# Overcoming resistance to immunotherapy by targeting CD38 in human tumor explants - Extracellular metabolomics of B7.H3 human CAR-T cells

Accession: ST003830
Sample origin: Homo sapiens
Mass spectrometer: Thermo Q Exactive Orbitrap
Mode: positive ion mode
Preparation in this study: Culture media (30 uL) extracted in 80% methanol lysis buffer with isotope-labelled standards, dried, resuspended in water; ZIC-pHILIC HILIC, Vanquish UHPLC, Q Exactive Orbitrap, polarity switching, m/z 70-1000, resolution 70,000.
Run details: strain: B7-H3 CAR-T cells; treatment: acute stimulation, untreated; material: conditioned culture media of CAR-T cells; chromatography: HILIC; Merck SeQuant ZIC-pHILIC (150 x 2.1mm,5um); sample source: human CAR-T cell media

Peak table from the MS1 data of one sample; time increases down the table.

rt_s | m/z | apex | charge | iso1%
481 | 250.051 | 8.3e5 | - | -
481 | 488.179 | 5.2e5 | - | -
481 | 573.053 | 4.2e5 | - | -
482 | 147.022 | 2.9e6 | - | -
482 | 406.080 | 1.7e6 | - | -
482 | 495.076 | 1.3e6 | 1 | 22
482 | 578.155 | 1.2e6 | - | -
482 | 595.126 | 7.5e5 | - | -
484 | 243.098 | 2.2e6 | 1 | 12
484 | 129.102 | 1.1e6 | - | -
484 | 170.081 | 1.1e6 | - | -
484 | 112.087 | 1.0e6 | - | -
484 | 335.106 | 1.0e6 | - | -
484 | 392.167 | 8.4e5 | - | -
484 | 462.153 | 7.1e5 | - | -
484 | 157.097 | 7.0e5 | - | -
484 | 207.098 | 6.6e5 | - | -
484 | 362.086 | 5.4e5 | - | -
484 | 97.029 | 4.6e5 | - | -
485 | 127.039 | 1.5e6 | - | -
485 | 302.071 | 1.4e6 | - | -
485 | 195.038 | 7.0e5 | - | -
485 | 216.098 | 6.2e5 | - | -
485 | 174.040 | 5.3e5 | - | -
485 | 301.151 | 5.2e5 | - | -
485 | 489.125 | 5.0e5 | - | -
485 | 520.145 | 4.4e5 | - | -
485 | 255.098 | 4.3e5 | - | -
485 | 376.102 | 4.1e5 | - | -
486 | 112.076 | 3.3e6 | 1 | 9
486 | 185.092 | 2.3e6 | - | -
486 | 287.081 | 2.0e6 | - | -
486 | 197.090 | 1.6e6 | - | -
486 | 472.184 | 1.5e6 | 1 | 17
486 | 490.121 | 9.7e5 | - | -
486 | 382.152 | 5.2e5 | - | -
486 | 471.188 | 4.6e5 | - | -
487 | 74.097 | 3.4e6 | - | -
487 | 332.095 | 3.0e6 | 1 | 21
487 | 310.113 | 2.7e6 | 1 | 11
487 | 106.086 | 1.6e6 | - | -
487 | 258.108 | 1.5e6 | - | -
487 | 385.129 | 9.4e5 | - | -
487 | 188.092 | 8.2e5 | - | -
487 | 84.081 | 7.1e5 | - | -
487 | 385.004 | 5.6e5 | - | -
487 | 380.048 | 5.6e5 | - | -
488 | 222.043 | 1.3e6 | - | -
488 | 348.069 | 5.2e5 | - | -
488 | 232.093 | 4.4e5 | - | -
488 | 284.135 | 4.3e5 | - | -
489 | 392.193 | 2.7e6 | 1 | 19
489 | 349.052 | 2.0e6 | 1 | 14
489 | 329.062 | 1.5e6 | - | -
492 | 950.822 | 2.7e6 | - | -
492 | 241.130 | 2.5e6 | - | -
492 | 167.053 | 8.2e5 | - | -
492 | 203.139 | 7.3e5 | - | -
492 | 318.129 | 7.1e5 | - | -
493 | 950.934 | 2.4e6 | - | -
493 | 231.098 | 1.7e6 | 1 | 15
493 | 159.077 | 1.4e6 | - | -
493 | 246.108 | 1.1e6 | - | -
493 | 260.070 | 4.8e5 | - | -
493 | 205.082 | 4.7e5 | - | -
493 | 341.084 | 4.6e5 | - | -
493 | 271.092 | 4.1e5 | - | -
493 | 186.088 | 4.1e5 | - | -
494 | 951.156 | 1.4e6 | - | -
494 | 292.085 | 1.4e6 | - | -
494 | 173.092 | 1.2e6 | - | -
494 | 244.064 | 8.2e5 | - | -
494 | 855.740 | 5.8e5 | - | -
494 | 261.054 | 5.1e5 | - | -
495 | 283.140 | 3.2e6 | 1 | 15
495 | 310.096 | 1.9e6 | 1 | 12
495 | 198.088 | 1.4e6 | - | -
495 | 261.108 | 1.3e6 | - | -
495 | 951.378 | 8.8e5 | - | -
495 | 123.041 | 7.6e5 | - | -
495 | 855.840 | 6.0e5 | - | -
495 | 856.041 | 5.8e5 | - | -
495 | 395.166 | 4.8e5 | - | -
495 | 365.174 | 4.8e5 | - | -
496 | 333.019 | 6.5e5 | - | -
496 | 245.113 | 6.0e5 | - | -
496 | 951.489 | 5.2e5 | - | -
496 | 243.109 | 5.0e5 | - | -
496 | 166.110 | 4.5e5 | - | -
496 | 394.058 | 4.4e5 | - | -
497 | 231.145 | 1.8e6 | - | -
497 | 166.046 | 1.4e6 | - | -
497 | 148.043 | 7.3e5 | - | -
497 | 166.044 | 6.1e5 | - | -
497 | 245.077 | 4.4e5 | - | -
499 | 74.024 | 2.3e6 | - | -
499 | 232.082 | 2.2e6 | 1 | 11
499 | 142.074 | 2.0e6 | - | -
499 | 950.711 | 2.0e6 | 3 | 115
499 | 75.026 | 1.6e6 | - | -
